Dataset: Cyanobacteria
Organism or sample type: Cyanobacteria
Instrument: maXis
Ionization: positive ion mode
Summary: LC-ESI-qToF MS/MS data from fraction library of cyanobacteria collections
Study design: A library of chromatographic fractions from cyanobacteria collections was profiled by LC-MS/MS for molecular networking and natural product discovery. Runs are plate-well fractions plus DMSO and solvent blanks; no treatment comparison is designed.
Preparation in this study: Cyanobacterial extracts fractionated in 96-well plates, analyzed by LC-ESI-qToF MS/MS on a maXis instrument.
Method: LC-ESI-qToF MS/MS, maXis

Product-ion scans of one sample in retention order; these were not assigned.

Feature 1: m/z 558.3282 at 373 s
```
490.277	100.00
376.206	91.36
194.077	50.05
308.147	30.57
380.170	29.54
412.200	29.22
279.155	23.03
324.142	21.85
524.320	18.44
302.160	17.74
```

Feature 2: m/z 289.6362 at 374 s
```
221.085	100.00
223.100	75.44
215.102	54.30
116.069	52.00
239.096	52.00
243.087	47.44
154.085	46.29
260.128	46.29
97.065	43.43
222.088	42.29
```

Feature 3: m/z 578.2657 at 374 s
```
578.263	100.00
336.146	58.11
408.166	57.62
354.161	36.62
409.164	26.93
337.153	18.07
410.191	17.41
222.074	13.62
392.172	13.13
210.047	12.98
```

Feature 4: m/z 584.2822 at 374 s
```
398.192	100.00
584.280	74.02
160.035	39.40
399.193	23.88
512.257	12.94
581.306	12.63
216.061	11.24
409.170	10.85
379.184	8.16
274.099	7.66
```

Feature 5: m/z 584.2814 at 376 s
```
584.281	100.00
398.189	73.29
160.035	42.16
564.275	18.71
512.264	17.59
581.369	13.98
582.303	12.74
216.061	12.62
409.169	12.62
378.184	8.34
```

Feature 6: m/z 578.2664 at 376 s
```
578.268	100.00
408.165	57.52
336.146	53.66
354.158	27.32
464.192	27.32
524.244	19.59
441.167	16.83
337.148	16.14
299.161	16.00
392.166	15.72
```

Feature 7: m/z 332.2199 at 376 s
```
332.220	100.00
164.067	16.80
97.066	7.07
290.125	6.95
330.160	6.69
290.719	6.31
245.104	6.06
316.657	6.06
64.015	5.94
140.000	5.81
```

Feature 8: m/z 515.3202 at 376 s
```
515.319	100.00
133.093	11.23
260.105	8.58
331.203	8.11
453.336	8.11
513.286	8.11
132.082	7.96
353.258	7.80
402.196	7.80
334.198	6.87
```

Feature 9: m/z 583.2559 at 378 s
```
583.254	100.00
539.265	35.91
540.269	13.02
580.300	11.06
503.244	9.39
581.307	6.48
464.192	6.32
495.273	6.21
409.167	6.17
408.166	5.83
```

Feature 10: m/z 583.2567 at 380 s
```
583.256	100.00
539.263	30.47
580.306	11.44
540.267	9.58
503.242	5.30
408.162	5.05
495.273	4.43
581.306	4.21
521.253	3.94
510.225	3.49
```

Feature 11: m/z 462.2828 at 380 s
```
462.281	100.00
344.217	23.23
345.218	17.21
348.211	8.95
218.153	8.44
123.051	8.26
460.397	8.09
344.895	7.92
294.134	7.75
107.968	7.57
```

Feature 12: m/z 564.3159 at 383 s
```
564.313	100.00
562.296	24.72
492.291	7.85
360.212	6.93
380.164	6.55
378.220	4.50
324.144	4.39
336.138	3.95
377.210	3.65
308.144	3.48
```

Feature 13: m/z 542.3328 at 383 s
```
524.319	100.00
525.321	35.55
302.159	31.88
540.317	19.96
292.226	19.62
506.312	19.21
542.328	11.40
167.142	9.98
320.220	9.91
507.316	9.91
```

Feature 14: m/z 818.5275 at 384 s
```
672.469	100.00
673.474	40.92
330.191	25.42
636.448	21.89
674.471	16.56
654.457	11.94
818.531	11.72
637.447	8.65
618.435	7.83
655.458	5.83
```

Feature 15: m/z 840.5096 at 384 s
```
840.507	100.00
694.446	42.07
695.453	19.48
740.460	15.44
408.199	12.41
741.455	9.38
594.398	8.25
626.415	5.84
696.455	5.33
673.491	4.43
```

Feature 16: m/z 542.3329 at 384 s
```
524.320	100.00
525.324	25.22
302.158	23.82
522.308	21.23
540.314	16.41
292.226	13.34
221.151	11.52
506.310	7.89
127.109	7.68
303.160	7.19
```

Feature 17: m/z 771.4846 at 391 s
```
771.484	100.00
227.116	11.96
406.241	8.34
508.322	7.79
692.167	7.03
700.528	6.92
277.227	6.81
383.221	6.70
359.197	6.26
672.263	6.04
```

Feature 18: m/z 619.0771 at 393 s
```
619.075	100.00
617.414	11.88
275.206	10.16
322.137	9.84
617.035	9.06
428.224	8.75
247.206	8.59
310.198	8.59
320.917	7.97
344.943	7.81
```

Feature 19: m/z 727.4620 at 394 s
```
727.459	100.00
725.309	8.92
513.808	6.14
497.118	4.80
415.057	4.70
645.326	4.61
353.168	4.42
566.767	4.42
654.266	4.32
322.262	4.13
```

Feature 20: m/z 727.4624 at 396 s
```
727.459	100.00
245.136	3.55
333.182	2.63
483.969	2.06
643.386	1.99
547.763	1.95
636.137	1.87
698.274	1.87
176.062	1.83
227.131	1.83
```

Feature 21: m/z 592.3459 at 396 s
```
592.351	100.00
324.133	67.63
464.187	53.96
590.301	53.22
481.192	51.07
509.248	37.40
546.333	34.52
300.153	33.11
279.102	32.37
308.142	32.37
```

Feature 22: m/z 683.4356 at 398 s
```
683.434	100.00
593.350	1.76
301.140	1.48
186.089	1.44
668.362	1.42
569.286	1.39
228.133	1.37
275.200	1.32
555.207	1.32
353.291	1.23
```

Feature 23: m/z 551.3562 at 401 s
```
551.354	100.00
466.255	6.26
465.246	5.94
155.068	4.24
287.139	3.59
525.251	3.55
453.227	3.45
466.197	3.09
221.129	2.95
152.073	2.81
```

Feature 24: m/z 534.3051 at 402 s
```
534.304	100.00
194.076	35.16
308.144	33.54
531.385	31.30
462.280	23.78
516.288	21.14
348.213	19.10
330.202	16.87
532.383	16.26
380.166	15.44
```

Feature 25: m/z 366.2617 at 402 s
```
366.260	100.00
142.089	10.55
262.860	10.55
321.673	10.36
346.682	10.18
128.069	9.64
121.063	9.09
182.153	9.09
351.269	8.91
361.187	8.91
```

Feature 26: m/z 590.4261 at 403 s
```
590.422	100.00
573.395	48.10
487.066	35.52
394.928	32.79
576.380	30.05
587.688	30.05
408.821	28.42
474.880	28.42
528.288	27.88
545.791	27.88
```

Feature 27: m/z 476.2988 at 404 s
```
476.297	100.00
344.219	13.16
473.338	6.85
474.277	4.96
209.072	4.90
474.348	4.78
363.234	4.61
458.287	4.31
345.222	4.07
422.216	3.66
```

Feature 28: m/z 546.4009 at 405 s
```
529.366	100.00
544.280	82.81
404.249	64.65
546.404	62.65
350.130	61.62
320.225	59.62
134.022	58.59
161.106	57.57
416.282	56.54
530.371	53.52
```

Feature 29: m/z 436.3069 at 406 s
```
436.303	100.00
114.058	17.63
323.245	6.03
276.234	5.57
95.088	5.02
390.211	4.93
258.157	4.75
325.216	4.47
151.152	4.29
199.129	4.29
```

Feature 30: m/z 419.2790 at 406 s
```
419.277	100.00
417.741	9.28
219.121	7.24
299.147	6.99
125.095	6.48
204.097	6.48
319.163	6.35
342.168	6.10
238.886	5.84
413.282	5.84
```

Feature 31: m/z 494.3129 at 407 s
```
494.313	100.00
160.035	36.18
384.209	17.00
286.129	12.78
492.269	11.16
179.173	9.75
114.054	9.64
419.181	8.23
288.147	7.69
366.202	6.61
```

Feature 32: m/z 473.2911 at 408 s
```
344.220	100.00
458.286	37.48
308.146	30.32
362.231	29.74
194.078	28.54
473.290	18.30
345.224	13.49
436.305	8.75
164.030	7.14
154.085	6.73
```

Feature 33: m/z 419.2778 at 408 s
```
419.277	100.00
111.053	8.79
171.077	7.06
231.083	6.77
145.049	6.48
179.109	6.48
293.141	6.48
232.122	6.20
302.146	6.20
123.118	5.91
```

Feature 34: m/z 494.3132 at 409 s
```
494.310	100.00
384.213	15.98
160.034	14.87
492.271	10.42
436.300	6.95
179.181	5.59
286.130	5.21
114.052	3.77
276.234	3.69
288.150	3.09
```

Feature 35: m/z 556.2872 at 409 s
```
556.285	100.00
384.212	67.53
160.034	51.37
385.215	28.05
484.262	22.06
553.364	22.06
216.061	16.98
340.215	14.89
553.269	12.82
370.197	9.35
```

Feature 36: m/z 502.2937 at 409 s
```
436.305	100.00
340.181	28.17
502.287	26.25
499.282	24.96
358.189	23.83
160.031	21.09
192.030	21.09
360.186	21.09
493.289	20.45
438.303	19.48
```

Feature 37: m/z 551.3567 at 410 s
```
551.355	100.00
548.339	11.15
384.215	9.80
340.180	7.18
465.390	6.93
154.019	6.59
370.195	5.91
536.268	5.91
360.188	5.58
210.040	5.49
```

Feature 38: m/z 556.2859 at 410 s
```
556.283	100.00
384.212	73.34
160.034	57.96
484.263	20.70
385.211	17.49
553.359	14.93
536.272	13.81
302.157	13.32
485.268	12.52
340.216	12.36
```

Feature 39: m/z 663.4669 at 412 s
```
663.466	100.00
224.966	4.39
319.225	4.25
500.764	3.66
610.135	3.66
358.190	3.59
367.123	3.44
247.145	3.30
228.124	3.22
384.200	3.22
```

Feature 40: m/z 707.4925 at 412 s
```
707.488	100.00
375.256	6.35
402.239	6.08
444.282	5.80
621.559	5.52
511.780	4.97
585.903	4.97
665.380	4.97
572.410	4.88
618.061	4.70
```

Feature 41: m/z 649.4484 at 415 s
```
649.450	100.00
252.152	9.05
179.178	8.87
502.256	8.87
404.197	8.70
278.115	8.53
586.317	8.36
128.071	8.19
240.026	8.02
320.860	7.85
```

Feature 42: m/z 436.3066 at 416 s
```
344.218	100.00
434.285	95.36
362.229	43.02
345.221	26.10
363.238	12.89
164.033	11.80
144.073	10.41
346.224	10.25
398.229	9.16
321.805	8.70
```

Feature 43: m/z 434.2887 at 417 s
```
434.287	100.00
362.229	60.35
344.219	59.23
345.222	18.16
417.277	11.53
224.221	10.42
183.041	9.00
323.886	9.00
431.281	8.69
165.032	8.53
```

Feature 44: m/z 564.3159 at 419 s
```
564.316	100.00
562.301	48.90
562.400	26.86
561.398	25.85
396.160	17.07
376.211	15.17
492.296	13.87
322.123	10.88
324.141	8.98
379.157	7.98
```

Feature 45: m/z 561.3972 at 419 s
```
561.400	100.00
248.090	34.72
324.142	27.83
306.129	27.42
492.292	23.85
490.271	23.01
396.159	21.13
250.105	18.82
136.035	17.58
502.277	16.32
```

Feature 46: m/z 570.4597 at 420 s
```
554.435	100.00
570.458	86.18
568.332	79.79
552.361	72.36
567.272	71.29
371.241	69.14
504.347	69.14
553.431	63.82
494.464	60.64
267.150	59.57
```

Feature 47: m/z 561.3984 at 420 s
```
561.395	100.00
490.274	44.95
376.204	43.12
248.093	40.70
492.287	25.71
362.155	20.64
136.034	19.84
360.232	16.80
491.284	16.60
378.221	16.39
```

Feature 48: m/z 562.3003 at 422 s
```
562.299	100.00
248.087	24.01
492.283	17.81
288.927	17.40
376.206	15.11
414.947	13.66
273.166	13.05
324.141	13.05
377.212	12.63
508.813	12.63
```

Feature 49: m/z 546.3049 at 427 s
```
546.304	100.00
360.211	19.78
474.281	12.38
475.292	5.90
361.217	5.14
344.214	3.87
138.050	3.18
543.331	3.11
476.285	3.03
543.407	2.72
```

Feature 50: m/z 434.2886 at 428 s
```
434.286	100.00
344.218	71.73
362.229	22.13
345.223	17.90
164.029	12.08
287.134	8.79
387.143	8.48
229.147	8.16
331.220	8.01
249.033	7.85
```

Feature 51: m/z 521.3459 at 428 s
```
521.342	100.00
292.223	71.68
167.143	69.34
518.403	29.71
419.191	26.42
320.221	25.95
434.097	25.95
252.133	25.46
313.110	25.46
116.073	24.52
```

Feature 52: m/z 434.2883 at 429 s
```
434.286	100.00
344.219	49.29
362.231	12.43
345.223	11.38
164.032	9.50
363.233	7.82
346.226	6.35
362.724	4.54
347.242	4.47
228.132	3.91
```

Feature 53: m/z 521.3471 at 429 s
```
521.342	100.00
292.227	39.53
320.217	38.72
167.145	32.67
475.000	23.79
434.284	22.58
447.274	22.58
513.673	22.58
480.272	21.78
278.185	20.97
```

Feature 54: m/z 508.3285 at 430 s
```
508.327	100.00
302.160	10.22
494.316	9.84
300.141	9.01
179.180	5.83
335.151	4.92
197.073	4.77
95.064	4.69
296.033	4.69
207.177	4.54
```

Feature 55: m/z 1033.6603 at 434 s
```
508.327	100.00
509.331	29.93
526.338	14.28
302.159	7.92
510.334	7.82
300.144	7.64
276.232	4.57
527.341	4.47
207.174	3.02
1015.648	2.08
```

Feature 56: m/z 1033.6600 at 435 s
```
508.329	100.00
509.331	29.57
526.338	17.61
510.333	6.81
302.160	6.03
527.341	5.10
300.144	2.87
276.232	2.60
1015.651	2.55
```

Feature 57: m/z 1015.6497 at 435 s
```
548.321	100.00
549.321	33.45
550.333	20.54
476.298	14.05
380.169	11.18
509.324	8.05
508.323	7.23
490.313	6.49
526.357	5.51
458.777	4.52
```

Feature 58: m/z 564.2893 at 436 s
```
564.292	100.00
396.203	13.64
340.179	12.81
228.057	9.03
387.199	8.11
378.194	7.74
322.167	7.65
323.177	6.82
384.209	6.82
358.184	6.27
```

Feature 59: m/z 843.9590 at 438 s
```
570.301	100.00
498.279	52.83
571.306	44.53
384.215	28.69
548.323	21.89
842.248	12.83
841.507	12.26
706.266	11.32
226.945	10.75
548.716	10.57
```

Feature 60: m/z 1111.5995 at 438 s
```
570.304	100.00
590.327	48.80
498.278	48.61
1045.593	35.82
973.568	32.84
571.304	29.69
548.320	25.78
1111.601	23.56
591.332	16.14
549.346	13.92
```

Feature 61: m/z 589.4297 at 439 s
```
589.430	100.00
404.241	16.24
518.303	10.35
400.197	8.01
405.244	7.68
251.186	6.79
308.145	6.67
386.251	6.67
287.116	6.23
362.176	6.12
```

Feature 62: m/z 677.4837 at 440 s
```
677.479	100.00
349.179	31.37
350.184	13.83
426.226	12.41
508.317	12.23
214.139	10.82
476.143	9.93
501.210	9.93
365.087	9.58
382.260	9.58
```

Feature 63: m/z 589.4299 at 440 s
```
589.429	100.00
518.304	7.51
226.955	4.96
404.237	4.16
519.313	3.63
400.193	3.52
194.076	3.31
587.415	3.04
563.140	2.98
587.325	2.98
```

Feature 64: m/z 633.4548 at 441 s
```
633.455	100.00
322.051	22.22
384.217	22.06
232.024	21.06
498.289	15.09
436.134	12.27
560.261	11.61
346.090	10.11
160.034	8.46
251.044	8.46
```

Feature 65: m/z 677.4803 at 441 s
```
677.480	100.00
265.163	10.28
600.709	10.28
150.969	9.41
330.171	9.41
183.146	8.89
221.126	8.89
256.102	8.89
349.176	8.36
445.815	8.36
```

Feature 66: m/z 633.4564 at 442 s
```
633.455	100.00
436.126	10.41
570.301	8.24
322.051	6.67
564.275	6.13
304.045	5.92
384.214	5.17
543.256	4.43
604.262	4.36
346.100	4.22
```

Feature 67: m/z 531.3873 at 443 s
```
510.331	100.00
531.385	95.85
511.341	26.25
304.162	17.15
509.336	17.15
444.264	15.49
512.341	13.84
302.152	11.78
125.093	11.36
506.262	11.36
```

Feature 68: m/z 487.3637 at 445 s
```
487.362	100.00
347.683	5.73
293.900	5.64
228.058	5.25
423.656	5.25
352.891	5.15
415.503	5.05
387.969	4.86
450.259	4.86
429.085	4.76
```

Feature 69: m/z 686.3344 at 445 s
```
642.339	100.00
643.345	42.24
495.274	24.32
686.334	16.89
521.258	13.96
644.354	13.96
535.245	12.76
254.178	12.07
504.241	11.38
496.273	11.21
```

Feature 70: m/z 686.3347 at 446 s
```
642.342	100.00
643.343	43.38
686.336	25.05
565.240	14.79
503.239	12.59
668.336	11.48
644.347	10.93
521.251	9.60
523.263	8.94
522.256	8.61
```

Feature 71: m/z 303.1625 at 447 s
```
283.148	100.00
292.150	47.07
274.144	46.07
294.154	39.40
273.720	23.23
199.104	21.01
282.105	17.18
294.097	16.77
136.004	15.55
97.066	13.94
```

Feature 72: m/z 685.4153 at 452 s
```
685.415	100.00
497.313	33.79
498.320	15.60
683.327	10.44
523.370	9.83
313.277	9.22
429.172	7.98
123.122	7.86
127.040	7.62
539.818	7.12
```

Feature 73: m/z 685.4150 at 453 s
```
685.412	100.00
497.310	11.20
429.171	8.20
313.274	2.67
523.354	2.40
185.043	2.10
243.079	1.83
683.311	1.71
230.152	1.65
129.048	1.62
```

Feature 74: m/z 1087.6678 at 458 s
```
548.316	100.00
562.334	65.33
563.334	34.45
549.325	23.03
564.292	19.48
308.154	12.60
341.187	10.63
1034.613	10.24
562.493	10.04
517.506	9.84
```

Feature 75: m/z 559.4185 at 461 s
```
559.417	100.00
308.147	54.79
394.179	47.61
176.072	46.44
194.079	42.07
458.285	38.50
322.162	35.72
490.315	33.33
309.145	31.35
344.214	30.96
```

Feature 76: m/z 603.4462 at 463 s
```
603.442	100.00
430.765	12.05
585.869	12.05
382.337	11.24
533.243	11.24
481.809	10.85
332.921	10.64
260.092	10.24
526.038	10.24
584.396	10.24
```

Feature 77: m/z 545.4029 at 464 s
```
308.147	100.00
380.168	62.55
344.221	62.06
545.401	51.42
476.299	48.80
194.078	46.51
362.230	41.92
458.290	32.08
524.347	22.68
324.142	21.53
```

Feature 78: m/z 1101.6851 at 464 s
```
562.334	100.00
564.337	18.10
1101.679	15.52
596.321	14.14
563.334	13.96
601.801	10.17
401.010	9.83
596.355	9.31
1024.649	9.31
563.432	9.14
```

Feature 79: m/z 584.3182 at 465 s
```
584.315	100.00
398.228	70.70
160.034	24.27
399.231	14.31
216.064	12.77
582.299	8.84
581.309	8.28
356.216	8.14
499.287	8.14
566.309	8.14
```

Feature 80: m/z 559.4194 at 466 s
```
308.146	100.00
559.419	56.05
490.313	50.20
472.300	40.72
358.233	36.13
324.140	32.91
380.169	27.76
194.078	26.22
376.244	20.23
544.325	19.25
```

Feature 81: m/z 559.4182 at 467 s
```
559.420	100.00
308.148	47.68
380.167	37.79
472.299	36.04
491.319	23.51
358.234	21.75
490.309	21.75
126.088	20.43
324.140	16.48
338.157	15.82
```

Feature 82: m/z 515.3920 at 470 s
```
515.391	100.00
505.286	11.11
402.099	9.88
385.238	9.70
493.751	9.52
105.068	9.34
171.140	9.34
217.049	9.34
388.216	9.34
390.191	9.34
```

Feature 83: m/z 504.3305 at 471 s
```
504.329	100.00
501.376	39.77
502.375	23.86
372.251	16.38
158.962	14.36
502.252	12.95
390.272	11.70
498.775	10.61
358.695	10.30
276.225	9.99
```

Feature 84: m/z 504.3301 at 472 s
```
504.329	100.00
501.378	24.39
194.078	8.00
438.287	6.24
502.377	6.05
322.230	5.76
214.135	5.46
372.246	5.27
484.372	5.17
338.171	5.07
```

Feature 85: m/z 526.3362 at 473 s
```
508.327	100.00
509.332	45.95
523.598	13.93
510.329	10.47
302.159	7.08
179.177	6.01
304.215	5.31
95.086	4.93
96.094	4.85
142.056	4.77
```

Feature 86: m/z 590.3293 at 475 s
```
590.331	100.00
531.310	18.27
458.281	17.99
530.310	16.15
344.220	10.77
125.096	8.50
459.295	8.50
518.324	8.36
278.182	7.93
161.114	7.65
```

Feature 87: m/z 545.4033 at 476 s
```
344.219	100.00
476.297	92.82
308.143	80.81
380.167	48.97
545.409	39.38
324.137	37.67
322.127	28.76
194.077	26.03
362.230	26.03
309.153	24.32
```

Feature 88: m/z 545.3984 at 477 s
```
476.295	100.00
545.402	83.40
344.221	75.59
308.147	61.47
380.171	49.27
227.088	46.34
194.080	45.36
477.305	41.94
458.283	38.53
324.142	36.11
```

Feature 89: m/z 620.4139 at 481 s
```
620.412	100.00
344.221	24.74
362.229	19.93
345.221	16.04
363.238	14.25
226.950	13.05
247.163	10.80
511.722	9.00
607.470	8.84
613.907	8.84
```

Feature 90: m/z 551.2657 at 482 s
```
551.264	100.00
548.318	31.88
549.323	19.45
533.252	13.89
523.267	8.26
308.149	7.74
194.076	7.60
344.213	6.09
435.218	5.95
324.145	5.29
```

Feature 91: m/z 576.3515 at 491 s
```
576.346	100.00
308.147	27.83
380.163	21.23
373.258	16.98
324.141	15.10
486.317	14.78
194.079	14.31
504.324	13.99
505.334	13.53
309.151	11.32
```

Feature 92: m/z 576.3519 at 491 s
```
576.349	100.00
308.145	12.48
372.249	9.06
380.167	7.82
486.316	6.51
504.326	4.06
324.139	3.96
309.150	3.88
194.077	3.50
574.334	3.30
```

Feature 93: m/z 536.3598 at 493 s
```
536.356	100.00
109.100	10.08
95.089	9.11
132.103	8.97
302.160	7.98
503.276	7.70
243.946	7.28
305.258	7.28
114.053	7.14
433.140	6.86
```

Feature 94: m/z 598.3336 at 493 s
```
598.331	100.00
412.243	76.12
413.245	32.59
160.035	31.79
526.311	21.56
216.061	16.91
410.231	5.36
414.253	5.26
447.258	5.26
227.118	4.96
```

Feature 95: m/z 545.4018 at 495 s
```
545.400	100.00
543.359	9.21
542.373	9.06
428.887	8.62
250.103	8.17
378.719	8.17
161.116	8.03
457.288	7.58
203.132	6.98
310.155	6.98
```

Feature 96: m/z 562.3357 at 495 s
```
562.335	100.00
338.159	48.73
241.105	24.54
560.385	13.95
176.068	13.61
559.421	13.44
339.151	10.59
560.822	9.41
476.309	8.91
295.131	8.74
```

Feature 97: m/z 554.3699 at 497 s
```
536.354	100.00
537.359	64.31
207.206	21.94
537.418	12.08
486.785	11.90
551.362	11.52
302.160	11.15
282.966	10.78
294.252	10.78
538.379	10.78
```

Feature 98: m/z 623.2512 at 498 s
```
623.248	100.00
536.241	39.99
491.206	39.06
492.209	20.47
478.232	17.31
563.223	17.08
477.226	15.78
537.238	12.40
492.246	10.17
579.262	9.47
```

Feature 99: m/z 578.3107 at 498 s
```
578.307	100.00
576.349	75.73
372.245	20.26
308.144	19.43
504.328	15.41
194.078	14.07
309.157	12.56
325.145	12.56
390.265	12.40
575.399	11.72
```

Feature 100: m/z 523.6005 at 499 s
```
523.597	100.00
509.339	22.98
508.333	22.17
255.217	21.78
150.131	21.37
316.164	20.56
366.166	20.15
355.745	18.95
119.085	18.14
476.241	18.14
```

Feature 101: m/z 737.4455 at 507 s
```
737.446	100.00
522.600	12.09
313.270	11.41
497.308	10.60
575.389	10.46
735.515	10.33
498.305	9.78
481.201	8.83
120.941	8.42
695.690	8.42
```

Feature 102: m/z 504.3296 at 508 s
```
504.328	100.00
501.355	16.44
501.342	11.32
176.064	10.66
307.120	10.39
502.348	9.61
502.316	9.21
183.096	7.89
202.106	7.89
299.154	7.76
```

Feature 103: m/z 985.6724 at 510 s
```
504.327	100.00
505.329	44.92
506.331	13.38
176.070	9.36
280.149	5.34
183.094	4.48
985.659	3.33
918.818	3.10
605.762	2.99
900.695	2.76
```

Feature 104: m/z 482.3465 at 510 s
```
464.338	100.00
465.339	39.09
115.074	11.52
256.152	10.32
378.200	6.17
409.337	5.81
258.163	5.71
114.054	5.25
258.185	5.25
271.124	5.16
```

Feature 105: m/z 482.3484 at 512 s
```
464.335	100.00
465.340	49.83
256.153	15.86
143.107	15.73
466.341	10.13
258.169	10.01
304.228	9.30
207.170	7.63
165.129	7.03
242.298	6.92
```

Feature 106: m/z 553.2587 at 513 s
```
553.253	100.00
536.355	57.96
551.369	56.30
551.273	23.40
537.358	21.95
208.092	15.73
309.178	12.84
418.879	12.63
320.173	12.01
481.241	12.01
```

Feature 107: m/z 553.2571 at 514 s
```
553.254	100.00
536.350	27.37
551.272	20.80
537.354	16.48
551.361	12.81
551.226	10.88
423.231	9.60
294.204	8.48
455.320	8.48
301.150	8.16
```

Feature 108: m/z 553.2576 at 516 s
```
553.255	100.00
536.358	16.83
537.361	9.67
418.894	6.08
551.221	6.00
336.125	5.50
551.261	5.00
433.131	4.67
350.897	4.50
249.133	4.42
```

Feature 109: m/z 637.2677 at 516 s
```
637.265	100.00
491.203	33.84
536.241	29.76
537.247	28.00
563.230	14.75
535.222	12.99
504.199	11.64
635.357	11.50
502.226	9.88
492.209	8.93
```

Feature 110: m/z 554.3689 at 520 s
```
536.357	100.00
537.357	53.08
538.365	10.22
328.177	9.64
536.471	8.36
276.237	8.13
355.251	6.74
480.336	6.27
372.232	6.16
551.263	5.92
```

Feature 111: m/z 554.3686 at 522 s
```
536.355	100.00
537.357	44.14
304.221	16.77
538.357	15.47
328.178	14.17
189.163	13.35
330.187	10.58
221.206	8.80
404.797	8.14
147.119	7.98
```

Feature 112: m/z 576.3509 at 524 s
```
576.347	100.00
255.121	15.21
352.170	14.86
505.356	5.69
351.182	5.51
380.177	5.16
208.068	5.07
194.089	4.98
203.145	4.80
95.082	4.54
```

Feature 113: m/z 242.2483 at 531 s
```
242.248	100.00
219.036	6.30
233.041	6.30
185.988	6.04
224.239	6.04
111.080	5.53
141.956	5.53
203.010	5.40
208.161	5.27
218.041	5.01
```

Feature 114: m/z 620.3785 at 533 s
```
620.378	100.00
548.315	20.52
476.296	17.81
308.149	16.13
547.235	13.87
344.215	12.85
458.287	12.51
532.413	8.91
617.422	8.57
459.294	8.45
```

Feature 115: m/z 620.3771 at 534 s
```
620.378	100.00
476.294	18.49
308.146	15.76
547.213	14.53
458.289	12.05
548.323	11.92
459.300	10.82
486.866	10.82
530.312	10.27
617.361	10.14
```

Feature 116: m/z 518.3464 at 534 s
```
518.342	100.00
516.394	69.34
515.384	67.43
294.169	39.16
127.118	30.20
516.350	25.46
183.060	23.11
366.918	21.70
246.070	20.75
340.206	19.34
```

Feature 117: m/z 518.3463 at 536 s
```
518.340	100.00
294.166	39.70
197.109	33.20
515.393	33.20
251.127	24.80
247.102	24.05
512.843	20.61
370.165	18.32
447.215	18.32
269.138	17.94
```

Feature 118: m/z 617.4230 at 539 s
```
617.426	100.00
344.220	89.01
530.305	68.51
476.297	66.50
458.283	64.99
308.148	64.01
281.101	56.98
380.164	54.49
548.319	49.00
322.120	44.51
```
